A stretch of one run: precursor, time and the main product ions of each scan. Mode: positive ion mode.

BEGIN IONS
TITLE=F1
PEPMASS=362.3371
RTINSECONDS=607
90.979 85
105.036 84
147.117 86
163.081 89
174.103 94
176.067 94
200.854 100
203.145 85
238.130 80
243.017 89
END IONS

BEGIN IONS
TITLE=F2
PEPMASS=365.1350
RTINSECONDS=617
113.028 82
121.071 91
183.090 95
184.921 95
241.135 77
285.295 67
288.160 65
295.174 100
298.366 68
363.205 78
END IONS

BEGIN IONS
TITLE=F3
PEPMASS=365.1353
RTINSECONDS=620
93.106 91
136.096 100
144.092 100
162.997 88
166.074 81
187.030 80
201.107 80
241.278 84
363.182 85
365.134 85
END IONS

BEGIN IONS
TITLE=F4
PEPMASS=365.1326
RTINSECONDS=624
80.948 100
121.097 96
151.012 89
158.092 64
162.043 35
254.113 71
305.366 92
348.181 75
350.333 46
END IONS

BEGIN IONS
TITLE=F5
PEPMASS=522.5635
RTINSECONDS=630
113.132 8
190.903 8
241.272 7
252.883 8
270.316 12
284.326 8
437.336 8
458.331 7
520.591 15
522.564 100
END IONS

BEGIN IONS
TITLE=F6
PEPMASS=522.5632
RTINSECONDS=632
168.179 7
189.064 8
242.078 7
270.280 14
284.298 7
311.300 7
320.860 11
354.214 8
520.366 10
522.561 100
END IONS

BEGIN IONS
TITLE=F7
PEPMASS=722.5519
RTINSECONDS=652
147.115 9
158.965 11
176.060 9
184.073 17
188.098 9
293.881 9
320.950 9
415.997 10
542.487 14
722.553 100
END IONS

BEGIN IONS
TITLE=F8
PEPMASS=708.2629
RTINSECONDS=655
216.920 16
443.033 14
663.457 15
667.235 100
668.244 29
669.236 46
670.241 13
685.254 43
686.248 14
708.263 43
END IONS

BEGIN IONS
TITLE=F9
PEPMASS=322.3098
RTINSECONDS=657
97.053 26
121.040 12
134.072 12
179.075 13
184.892 14
225.112 12
269.142 14
280.148 13
320.168 18
322.309 100
END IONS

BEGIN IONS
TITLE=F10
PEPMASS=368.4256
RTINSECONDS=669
104.008 12
132.990 13
147.057 13
152.964 11
162.997 12
186.884 13
189.122 14
258.107 13
260.929 13
368.428 100
END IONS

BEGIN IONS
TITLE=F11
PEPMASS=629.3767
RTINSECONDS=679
134.019 12
137.063 13
190.017 10
236.997 11
263.955 14
288.935 11
339.104 11
453.105 11
627.535 12
629.372 100
END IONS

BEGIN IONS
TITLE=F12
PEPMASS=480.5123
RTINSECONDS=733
89.061 12
100.076 9
158.961 11
176.069 9
216.923 13
228.236 9
256.262 17
274.269 9
425.259 9
480.510 100
END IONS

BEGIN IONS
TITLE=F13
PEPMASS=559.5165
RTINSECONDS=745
90.978 18
158.966 19
184.978 11
190.021 11
196.862 12
216.925 23
218.917 24
282.038 11
411.162 11
559.514 100
END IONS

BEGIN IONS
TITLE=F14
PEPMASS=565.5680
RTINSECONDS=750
90.978 26
158.964 39
186.995 19
226.955 29
282.277 48
283.285 38
299.302 26
309.317 22
310.310 100
311.310 23
END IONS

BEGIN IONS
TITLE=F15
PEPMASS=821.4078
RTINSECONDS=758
154.095 11
156.117 11
156.142 16
158.094 8
158.128 8
162.102 12
163.098 12
685.435 100
686.439 24
687.437 10
END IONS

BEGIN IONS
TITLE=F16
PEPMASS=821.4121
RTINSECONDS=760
113.035 8
157.169 8
161.069 15
162.101 13
163.102 12
184.075 10
226.951 10
685.437 100
686.436 25
726.460 9
END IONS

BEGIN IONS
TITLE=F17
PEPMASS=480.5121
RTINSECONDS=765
90.975 22
136.007 14
162.050 14
176.061 14
216.922 47
228.234 13
276.032 13
343.001 13
355.307 14
480.513 100
END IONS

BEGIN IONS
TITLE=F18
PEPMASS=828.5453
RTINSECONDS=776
45.036 19
87.978 19
111.065 19
124.088 19
165.112 53
166.096 100
167.098 40
226.952 23
295.122 19
556.868 19
END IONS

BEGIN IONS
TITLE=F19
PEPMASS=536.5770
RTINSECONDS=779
98.099 17
107.968 17
176.067 22
216.921 18
281.297 35
282.280 29
283.283 21
299.307 23
534.558 20
536.576 100
END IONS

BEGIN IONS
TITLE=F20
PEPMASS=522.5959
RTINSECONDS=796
124.086 7
178.126 8
184.076 11
184.885 15
185.887 8
252.873 10
270.317 14
360.191 8
456.795 7
522.593 100
END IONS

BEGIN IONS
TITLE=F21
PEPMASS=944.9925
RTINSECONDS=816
156.987 55
159.079 38
236.897 38
255.138 50
300.188 39
803.689 34
847.588 40
849.922 34
852.939 43
944.989 100
END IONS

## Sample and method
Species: Homo sapiens
Acquired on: maXis
Study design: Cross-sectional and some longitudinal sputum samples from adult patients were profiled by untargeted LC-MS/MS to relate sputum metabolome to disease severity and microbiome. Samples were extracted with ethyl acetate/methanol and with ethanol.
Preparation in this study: Sputum thawed, extracted with ethyl acetate/methanol or ethanol, diluted in methanol with ampicillin standard; UPLC Kinetex C18 column, 0.1% formic acid water/acetonitrile gradient, Bruker maXis impact qTOF.
Material: sputum
Method: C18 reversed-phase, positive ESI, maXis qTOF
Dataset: Cross Sectional CF Sputum Samples
